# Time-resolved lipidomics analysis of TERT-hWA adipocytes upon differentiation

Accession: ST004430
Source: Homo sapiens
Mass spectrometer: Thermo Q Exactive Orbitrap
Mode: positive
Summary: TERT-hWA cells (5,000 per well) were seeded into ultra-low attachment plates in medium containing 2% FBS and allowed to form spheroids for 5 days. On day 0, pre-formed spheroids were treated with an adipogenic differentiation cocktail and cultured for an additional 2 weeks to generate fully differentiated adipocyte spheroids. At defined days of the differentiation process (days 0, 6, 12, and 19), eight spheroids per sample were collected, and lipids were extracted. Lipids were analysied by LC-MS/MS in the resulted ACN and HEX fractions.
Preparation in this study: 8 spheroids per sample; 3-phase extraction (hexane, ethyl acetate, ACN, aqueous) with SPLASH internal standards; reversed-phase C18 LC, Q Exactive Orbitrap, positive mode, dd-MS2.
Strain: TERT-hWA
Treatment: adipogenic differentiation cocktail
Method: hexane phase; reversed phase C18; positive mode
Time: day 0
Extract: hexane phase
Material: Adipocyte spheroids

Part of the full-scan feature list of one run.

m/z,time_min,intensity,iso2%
385.1544,2.91,8.7e4,-
428.3378,2.91,6.3e4,-
436.3642,2.91,4.7e4,-
554.4272,2.91,4.3e4,-
536.1665,2.91,3.8e4,-
418.3533,2.91,2.7e4,-
270.3159,2.91,2.5e4,-
343.2122,2.96,1.4e5,-
321.2422,2.96,7.1e4,-
412.3428,2.96,6.7e4,-
474.3591,2.96,5.3e4,-
378.3007,2.96,3.8e4,-
315.2322,2.96,3.2e4,-
648.4693,3.00,7.0e4,-
384.3114,3.00,5.6e4,-
446.3273,3.00,3.2e4,-
398.2910,3.00,2.7e4,-
268.1548,3.00,1.9e4,-
571.4619,3.05,7.5e4,-
544.3856,3.05,5.7e4,-
299.2585,3.05,3.7e4,-
350.2912,3.05,3.0e4,-
306.1915,3.05,2.5e4,-
266.1393,3.05,2.4e4,-
428.3742,3.05,2.4e4,-
430.3171,3.09,2.0e5,-
604.4430,3.09,1.8e5,-
402.2858,3.09,1.3e5,-
386.2906,3.09,8.8e4,-
323.2219,3.09,8.6e4,-
392.3375,3.09,7.6e4,-
350.8224,3.09,5.7e4,-
344.3164,3.09,4.9e4,-
460.7838,3.09,2.5e4,-
251.1278,3.09,2.1e4,-
790.5896,3.09,2.0e4,-
313.1623,3.09,1.9e4,-
306.2431,3.14,1.7e5,-
400.1681,3.14,8.7e4,-
366.2643,3.14,5.8e4,-
321.2063,3.14,5.1e4,-
485.1133,3.14,4.7e4,-
451.3258,3.14,4.2e4,-
295.2634,3.14,2.2e4,-
502.3174,3.18,1.4e5,-
500.3593,3.18,7.1e4,-
466.3750,3.18,6.5e4,-
429.3194,3.18,3.8e4,-
363.3108,3.22,1.8e5,-
480.1581,3.22,1.7e5,25
463.1316,3.22,1.2e5,28
702.5372,3.22,6.3e4,-
303.2319,3.22,3.6e4,-
566.8146,3.22,3.0e4,-
297.0829,3.22,2.4e4,-
372.3478,3.22,2.3e4,-
378.3583,3.27,1.9e5,-
289.2528,3.27,1.5e5,-
297.2793,3.27,1.4e5,-
320.2799,3.27,1.2e5,-
336.2905,3.27,9.4e4,-
313.2141,3.27,9.1e4,-
348.3112,3.27,9.0e4,-
530.3698,3.27,7.3e4,-
273.2213,3.27,6.3e4,-
303.2534,3.27,4.4e4,-
540.4132,3.27,3.5e4,-
255.2110,3.27,3.2e4,-
356.3891,3.27,3.1e4,-
482.8560,3.27,2.8e4,-
376.2338,3.27,2.3e4,-
342.3371,3.31,1.4e5,-
456.3327,3.31,9.2e4,-
422.3484,3.31,8.5e4,-
440.8699,3.31,7.5e4,-
313.2375,3.31,6.3e4,-
414.8685,3.31,3.9e4,-
319.2611,3.31,3.3e4,-
378.3365,3.31,2.9e4,-
330.2282,3.31,2.8e4,-
370.3321,3.31,2.0e4,-
356.2798,3.36,1.5e5,-
290.2774,3.36,7.9e4,-
358.2956,3.36,7.7e4,-
341.2668,3.36,6.4e4,-
299.2222,3.36,5.8e4,-
352.3217,3.36,5.5e4,-
432.3692,3.36,5.1e4,-
307.2630,3.36,2.7e4,-
442.8280,3.36,2.6e4,-
298.2374,3.36,2.6e4,-
468.3338,3.36,2.3e4,-
253.1802,3.40,1.5e5,-
450.3221,3.40,1.4e5,-
427.2461,3.40,5.1e4,-
291.1955,3.40,4.2e4,-
418.8100,3.40,4.1e4,-
409.2930,3.40,3.9e4,-
405.2642,3.40,3.7e4,-
432.7989,3.40,3.7e4,-
